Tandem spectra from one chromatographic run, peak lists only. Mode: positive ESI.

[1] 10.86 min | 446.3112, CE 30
59.0605   274 / 88.1122   999 / 123.0799   283 / 332.0132   217

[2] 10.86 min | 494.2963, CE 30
53.9660   636 / 59.0606   999 / 97.0653   694 / 142.9282   650

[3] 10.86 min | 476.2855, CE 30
59.0603   547 / 79.7961   478 / 88.1118   999 / 188.2948   441 / 244.9828   498

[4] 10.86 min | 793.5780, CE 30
87.0526   60 / 146.9826   197 / 158.1827   63 / 184.0731   999 / 604.5399   133 / 610.4904   191 / 734.4868   87

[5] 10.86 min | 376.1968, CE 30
59.0551   307 / 88.1120   999 / 115.0751   544 / 266.7282   302

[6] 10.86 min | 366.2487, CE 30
61.2331   829 / 93.2816   848 / 125.9988   880 / 145.7487   999 / 178.7750   983 / 212.1145   776 / 229.5694   764

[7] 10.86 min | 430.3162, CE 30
88.1118   999 / 95.8422   260 / 122.5986   315 / 158.0081   269

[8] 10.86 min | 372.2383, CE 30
88.1118   999 / 89.2574   362 / 108.1699   370 / 142.6187   362 / 241.4891   363 / 274.0472   407

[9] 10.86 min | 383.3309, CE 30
62.0419   211 / 163.0833   204 / 306.1681   256 / 383.3343   999

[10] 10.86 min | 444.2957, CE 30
58.6383   423 / 59.6250   410 / 71.3468   421 / 73.5826   472 / 81.1224   409 / 88.1119   999 / 110.0390   466 / 160.1982   437

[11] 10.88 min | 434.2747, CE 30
60.3563   387 / 79.6015   440 / 88.1122   999 / 141.2079   443 / 237.8232   392

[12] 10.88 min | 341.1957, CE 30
58.3637   984 / 151.0338   953 / 223.2539   999

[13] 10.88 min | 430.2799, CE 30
88.1120   999 / 155.0514   348 / 377.3658   360 / 423.3694   380

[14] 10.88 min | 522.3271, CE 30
59.0603   999 / 88.1121   625 / 97.0651   743 / 192.1893   639

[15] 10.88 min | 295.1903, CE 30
57.4143   816 / 60.8694   910 / 61.5484   822 / 66.8848   829 / 78.6380   999

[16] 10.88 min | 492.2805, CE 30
65.9556   407 / 88.1119   563 / 88.9332   499 / 99.0441   577 / 102.1280   999 / 131.9184   375 / 141.1763   365

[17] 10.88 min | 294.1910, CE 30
103.2730   934 / 157.6196   999 / 227.2897   952 / 251.4494   972 / 286.0119   947

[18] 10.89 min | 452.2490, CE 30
63.9883   570 / 88.1113   553 / 97.0654   895 / 133.0865   999 / 227.1655   610

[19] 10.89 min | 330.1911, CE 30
63.0507   751 / 88.1119   999 / 90.9148   805 / 171.0230   710

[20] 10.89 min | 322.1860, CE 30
57.0334   898 / 67.2759   776 / 87.3016   930 / 93.1165   921 / 121.3990   964 / 144.6560   999 / 179.6168   846

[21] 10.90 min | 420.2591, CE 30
53.3672   668 / 59.6667   686 / 63.9644   630 / 67.5690   598 / 97.0648   999 / 111.3165   719 / 124.5270   667 / 130.0325   642 / 167.6685   881 / 172.3673   735

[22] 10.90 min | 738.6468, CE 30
184.0731   999

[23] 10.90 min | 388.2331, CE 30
88.1119   999 / 124.0523   148 / 124.8232   150 / 169.0856   166 / 272.5163   135

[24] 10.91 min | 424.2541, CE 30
56.7187   810 / 73.6117   818 / 75.0468   766 / 160.3712   991 / 284.2950   999 / 410.8514   840

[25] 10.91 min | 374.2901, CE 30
52.9101   349 / 88.1120   999 / 178.9986   354

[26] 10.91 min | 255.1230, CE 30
100.4362   946 / 152.2418   999

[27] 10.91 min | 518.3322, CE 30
68.9556   543 / 88.1120   999 / 108.0571   530 / 114.9453   508

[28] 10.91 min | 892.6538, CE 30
125.0014   192 / 137.0226   211 / 184.0733   999 / 220.8922   185

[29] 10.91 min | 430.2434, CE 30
59.0603   436 / 84.9151   348 / 88.1121   999 / 102.1276   681 / 425.8557   379

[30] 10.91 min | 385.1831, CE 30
91.9288   701 / 109.0648   999 / 244.2084   566 / 295.1652   532

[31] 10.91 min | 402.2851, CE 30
59.0604   512 / 88.1120   999 / 99.0436   357 / 102.1281   461 / 129.8827   388 / 154.0242   383

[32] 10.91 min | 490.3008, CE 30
59.0603   450 / 59.8506   264 / 62.2264   224 / 66.4230   235 / 67.4398   240 / 69.3750   275 / 88.1120   999 / 95.5548   279 / 104.8414   270 / 149.6640   281 / 216.1658   251

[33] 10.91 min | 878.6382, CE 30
134.8502   69 / 184.0730   999 / 264.2839   70 / 351.1497   78

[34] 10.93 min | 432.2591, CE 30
59.0606   292 / 83.0858   233 / 88.1120   999 / 159.0642   293

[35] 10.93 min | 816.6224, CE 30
161.1912   97 / 182.8071   95 / 184.0730   999 / 272.1018   102 / 570.9296   101 / 596.0645   100

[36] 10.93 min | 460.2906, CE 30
88.1121   758 / 119.0852   549 / 159.0656   999 / 300.1170   300 / 383.3142   701

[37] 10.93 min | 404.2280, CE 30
59.0604   571 / 78.9507   329 / 88.1121   999 / 297.7358   356 / 386.8033   320

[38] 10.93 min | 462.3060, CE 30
57.9566   279 / 59.0603   475 / 83.0317   262 / 88.1119   999 / 97.0644   307 / 102.1278   320 / 109.0644   291 / 144.0719   289 / 278.0688   276

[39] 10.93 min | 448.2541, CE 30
54.0603   187 / 59.0603   302 / 88.1116   999 / 111.0798   278

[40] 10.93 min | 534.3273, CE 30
88.1120   999 / 97.0647   568 / 99.0441   695 / 330.2774   664

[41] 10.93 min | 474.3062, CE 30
88.1121   999 / 97.0645   534 / 365.2296   710 / 406.0311   582

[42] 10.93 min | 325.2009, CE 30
94.0006   686 / 101.0438   848 / 123.0806   999 / 232.8712   838 / 287.0324   736

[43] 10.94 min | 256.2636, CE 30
57.8295   145 / 75.1633   154 / 79.5863   163 / 103.6166   150 / 135.7990   143 / 142.8648   186 / 154.9809   145 / 256.2642   999

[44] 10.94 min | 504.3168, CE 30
59.0605   578 / 88.1121   999 / 102.1276   399 / 149.0347   341

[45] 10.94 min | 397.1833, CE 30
82.8711   730 / 174.1968   633 / 209.0779   999

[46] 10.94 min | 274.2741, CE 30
111.0804   214 / 193.1223   297 / 211.1336   184 / 239.1309   206 / 274.2733   999

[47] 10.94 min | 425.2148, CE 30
123.5472   905 / 201.6107   850 / 208.4976   999 / 375.2087   835 / 398.5976   832

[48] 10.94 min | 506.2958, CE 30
88.1120   999 / 97.0650   406 / 99.0442   431 / 101.0591   482 / 159.0861   310 / 312.1239   366

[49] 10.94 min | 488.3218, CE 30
59.0603   488 / 88.1120   999 / 105.0903   456 / 116.1302   463 / 243.2102   411 / 345.8191   396 / 391.7906   405 / 425.4927   493

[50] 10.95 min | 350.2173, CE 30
58.5430   883 / 79.0558   852 / 101.0595   999 / 170.4627   957 / 176.3240   928 / 296.4216   919

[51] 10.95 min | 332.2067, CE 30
60.9976   796 / 88.1122   999 / 169.0858   881 / 183.8500   685

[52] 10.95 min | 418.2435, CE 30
59.0604   569 / 88.1122   999 / 113.0608   551 / 114.8702   479 / 123.0424   513 / 409.7996   576

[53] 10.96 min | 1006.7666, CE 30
123.1169   63 / 166.1596   94 / 184.1696   436 / 202.1088   92 / 283.2642   54 / 285.1807   79 / 302.1966   97 / 324.2173   54 / 340.3199   649 / 385.2698   135 / 623.4999   257 / 705.5817   135 / 906.6788   122 / 1006.7679   999

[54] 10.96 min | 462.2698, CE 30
73.9459   394 / 74.9407   332 / 83.9659   336 / 88.1121   999 / 99.0434   418 / 102.1276   497 / 117.0803   326 / 306.8072   387

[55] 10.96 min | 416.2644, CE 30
54.5259   374 / 68.1706   350 / 70.1489   362 / 88.1120   999 / 94.9406   352 / 204.2945   328

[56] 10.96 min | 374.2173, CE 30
87.9985   416 / 88.1122   999 / 111.0803   438 / 181.9439   362

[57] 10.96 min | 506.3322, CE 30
88.1119   999 / 275.1215   217 / 357.3235   200 / 382.2589   233 / 389.3707   221

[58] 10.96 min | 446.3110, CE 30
88.1123   999 / 102.1276   382 / 135.8451   385 / 279.0689   326

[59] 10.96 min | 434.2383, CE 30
68.0686   604 / 88.1118   999 / 97.0644   836 / 123.0813   567 / 283.3028   487

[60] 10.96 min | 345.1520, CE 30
50.5789   475 / 51.0148   506 / 57.7274   521 / 59.0602   999 / 69.5776   482 / 82.6613   450 / 91.5731   491

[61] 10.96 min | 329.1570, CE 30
52.1122   787 / 150.8389   889 / 167.4968   770 / 178.3893   782 / 329.1558   999

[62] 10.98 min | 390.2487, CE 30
71.0857   131 / 88.1121   125 / 149.0231   999 / 167.0326   97

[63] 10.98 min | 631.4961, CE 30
418.2504   114 / 474.3132   999 / 475.3170   74 / 530.3759   964 / 530.4736   63 / 531.3799   64 / 586.4379   568 / 587.4459   43

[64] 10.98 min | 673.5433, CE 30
88.1120   999

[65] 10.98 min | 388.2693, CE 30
59.0606   334 / 88.1119   999 / 99.0444   275 / 315.0450   210

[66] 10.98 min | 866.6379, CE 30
184.0732   999 / 808.5847   69

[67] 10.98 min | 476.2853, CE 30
59.0603   999 / 88.1121   760 / 99.0441   774 / 154.1847   535 / 193.9028   466 / 431.0098   455

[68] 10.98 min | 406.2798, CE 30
77.7618   472 / 82.8618   451 / 88.1118   999 / 102.0022   475 / 108.5450   483 / 213.1630   604

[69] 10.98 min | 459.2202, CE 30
59.0604   999 / 65.1865   360 / 69.1000   373 / 136.6985   353 / 250.2076   374 / 300.5490   337

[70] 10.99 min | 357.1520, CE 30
50.6485   703 / 57.4739   822 / 73.2836   723 / 123.0413   999 / 240.9654   856 / 313.1609   744

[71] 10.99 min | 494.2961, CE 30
59.0757   944 / 60.9130   820 / 61.0652   883 / 77.9778   881 / 113.0597   999 / 306.9090   923 / 339.7564   865 / 347.2130   912

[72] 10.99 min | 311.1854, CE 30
52.1527   879 / 52.5530   821 / 71.5686   915 / 73.6841   999 / 76.8180   979 / 125.5907   986

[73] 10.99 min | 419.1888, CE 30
59.0604   999 / 66.0019   328 / 105.8505   418 / 253.1212   432 / 293.1701   360

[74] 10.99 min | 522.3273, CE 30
95.0108   813 / 129.1208   906 / 153.0280   999 / 208.0028   905

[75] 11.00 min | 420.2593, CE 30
59.0604   999 / 74.1795   941 / 97.0645   952 / 126.0225   878 / 151.5943   917 / 199.2874   862

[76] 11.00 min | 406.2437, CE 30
73.9897   634 / 88.1120   999 / 195.2027   809 / 292.3215   677

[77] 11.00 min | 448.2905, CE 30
59.0605   242 / 88.1119   999 / 97.0646   276 / 368.8651   202

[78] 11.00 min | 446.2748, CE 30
59.0606   444 / 88.1120   999 / 102.1268   430 / 303.9129   365

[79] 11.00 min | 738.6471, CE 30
184.0732   999

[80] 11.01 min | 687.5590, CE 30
102.1275   999

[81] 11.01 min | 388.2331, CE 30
78.4480   254 / 88.1121   999 / 126.7634   228 / 128.5514   235

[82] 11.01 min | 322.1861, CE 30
66.3015   749 / 77.1126   857 / 111.0802   999 / 112.8085   821 / 140.7516   771 / 141.7560   758 / 164.6535   797 / 197.5722   999 / 226.7951   917 / 237.4631   701

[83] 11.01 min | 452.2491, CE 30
64.6038   760 / 73.5396   821 / 133.0863   999 / 257.1773   815 / 257.3417   734 / 297.9897   768

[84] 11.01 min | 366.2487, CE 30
71.2002   999 / 137.0138   913

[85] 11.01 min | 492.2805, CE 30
59.0603   962 / 63.0339   795 / 102.1279   999 / 123.0803   727 / 435.1269   693

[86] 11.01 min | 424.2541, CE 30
56.6057   894 / 73.5228   814 / 100.6402   999 / 107.7656   935 / 127.6557   850 / 239.1507   964 / 245.8158   854 / 283.4922   871

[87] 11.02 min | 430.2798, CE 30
86.8968   333 / 88.1118   999 / 124.8860   329 / 154.8977   310

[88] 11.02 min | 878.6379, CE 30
184.0732   999 / 820.5831   55

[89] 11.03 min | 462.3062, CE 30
88.1118   999 / 165.9801   406 / 184.8058   392 / 198.9280   488 / 351.1460   498 / 426.0051   437

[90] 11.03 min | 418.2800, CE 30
52.5510   764 / 54.6092   750 / 75.6982   760 / 88.1124   999 / 139.9186   850

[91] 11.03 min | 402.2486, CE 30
88.1116   999 / 93.9179   380 / 102.1280   436 / 273.6979   325 / 379.1562   323 / 393.2175   368

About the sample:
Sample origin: Caenorhabditis elegans
Instrument: Thermo Orbitrap ID-X Tribrid
This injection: medium: NGM plates with OP50, 51 mM NaCl; material: whole worms (day 1 adults); genotype: osm-8(dr170) mutant; method: positive mode lipidomics, C18; time: day 1 adult; chromatography: Reversed phase; Thermo Accucore Vanquish C18+ UHPLC (100 x 2.1mm, 1.5um)
Dataset: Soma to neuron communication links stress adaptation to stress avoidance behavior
